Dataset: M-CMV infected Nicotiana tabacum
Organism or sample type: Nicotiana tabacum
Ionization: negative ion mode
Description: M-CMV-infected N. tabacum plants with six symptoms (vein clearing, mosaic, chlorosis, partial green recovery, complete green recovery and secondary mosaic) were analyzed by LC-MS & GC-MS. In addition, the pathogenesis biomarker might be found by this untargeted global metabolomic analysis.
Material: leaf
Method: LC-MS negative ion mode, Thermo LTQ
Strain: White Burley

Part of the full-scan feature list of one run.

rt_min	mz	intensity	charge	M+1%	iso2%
0.68	565.0	3.3e3	1	58	-
0.68	587.0	3.3e3	-	-	-
0.68	682.9	3.2e3	-	-	-
0.68	399.1	3.0e3	-	-	-
0.68	344.1	3.0e3	-	-	-
0.68	276.3	2.9e3	-	-	-
0.68	313.2	2.7e3	-	-	-
0.68	735.3	2.7e3	-	-	-
0.68	528.3	2.5e3	-	-	-
0.68	710.0	2.5e3	-	-	-
0.68	527.1	2.5e3	-	-	-
0.68	579.0	2.4e3	-	-	-
0.68	765.0	2.3e3	-	-	-
0.68	348.1	2.2e3	-	-	-
0.68	561.5	2.0e3	-	-	-
0.68	432.0	2.0e3	-	-	-
0.68	511.2	1.9e3	-	-	-
0.68	672.1	1.6e3	-	-	-
0.68	487.1	6.3e3	-	-	-
0.68	314.4	5.9e3	-	-	-
0.68	550.0	5.9e3	1	55	-
0.68	221.1	5.0e3	-	-	-
0.68	351.0	4.9e3	-	-	-
0.68	520.9	4.6e3	-	-	-
0.68	502.2	4.6e3	-	-	-
0.68	239.0	4.3e3	-	-	-
0.68	358.2	3.8e3	-	-	-
0.68	530.9	3.8e3	-	-	-
0.68	281.1	3.1e3	-	-	-
0.68	537.1	2.8e3	-	-	-
0.68	680.8	2.7e3	-	-	-
0.68	571.9	2.7e3	-	-	-
0.68	529.0	2.6e3	-	-	-
0.68	559.0	2.6e3	-	-	-
0.68	85.0	2.6e3	-	-	-
0.68	580.1	2.0e3	-	-	-
0.68	426.0	2.0e3	-	-	-
0.68	638.2	1.9e3	-	-	-
0.68	619.0	1.9e3	-	-	-
0.68	624.1	1.8e3	-	-	-
0.68	762.1	1.7e3	-	-	-
0.68	450.0	1.6e3	-	-	-
0.69	113.1	5.4e3	-	-	-
0.69	353.1	4.8e3	-	-	-
0.69	277.0	4.3e3	-	-	-
0.69	388.2	4.2e3	-	-	-
0.69	107.0	3.7e3	-	-	-
0.69	170.1	3.5e3	-	-	-
0.69	461.9	3.5e3	-	-	-
0.69	387.1	3.1e3	-	-	-
0.69	606.2	2.7e3	-	-	-
0.69	435.1	2.5e3	-	-	-
0.69	427.0	2.2e3	-	-	-
0.69	434.2	2.0e3	-	-	-
0.69	576.9	1.9e3	-	-	-
0.69	658.1	1.2e3	-	-	-
0.69	772.0	1.2e3	-	-	-
0.69	716.1	9.6e2	-	-	-
0.70	427.9	4.4e3	1	39	-
0.70	468.9	4.2e3	-	-	-
0.70	467.1	2.5e3	-	-	-
0.70	389.0	2.4e3	1	35	-
0.70	476.1	2.0e3	-	-	-
0.70	468.0	1.8e3	-	-	-
0.70	652.7	1.8e3	-	-	-
0.70	484.1	1.7e3	-	-	-
0.70	464.1	1.6e3	-	-	-
0.70	495.0	1.5e3	-	-	-
0.70	440.1	1.2e3	-	-	-
0.70	679.0	9.2e2	-	-	-
0.70	151.1	6.5e3	-	-	-
0.70	207.0	4.7e3	-	-	-
0.70	139.1	2.4e3	-	-	-
0.70	585.0	2.1e3	-	-	-
0.70	567.0	1.8e3	-	-	-
0.70	560.0	1.4e3	-	-	-
0.70	442.9	1.4e3	-	-	-
0.70	677.2	1.0e3	-	-	-
0.71	308.1	4.0e3	-	-	-
0.71	228.1	3.3e3	-	-	-
0.71	120.0	2.7e3	-	-	-
0.71	280.3	2.5e3	-	-	-
0.71	304.0	2.0e3	-	-	-
0.71	382.0	1.8e3	-	-	-
0.71	586.0	1.7e3	-	-	-
0.71	533.0	1.7e3	-	-	-
0.71	198.0	1.5e3	-	-	-
0.71	571.0	1.2e3	-	-	-
0.71	730.7	1.2e3	-	-	-
0.71	727.0	1.1e3	-	-	-
0.71	705.7	8.7e2	-	-	-
0.71	563.2	8.1e2	-	-	-
0.71	592.3	7.9e2	-	-	-
0.71	511.9	7.8e2	-	-	-
0.72	153.1	3.3e3	-	-	-
0.72	340.3	2.2e3	-	-	-
0.72	419.1	2.2e3	-	-	-
0.72	402.1	2.0e3	-	-	-
0.72	605.3	1.9e3	-	-	-
0.72	309.0	1.9e3	-	-	-
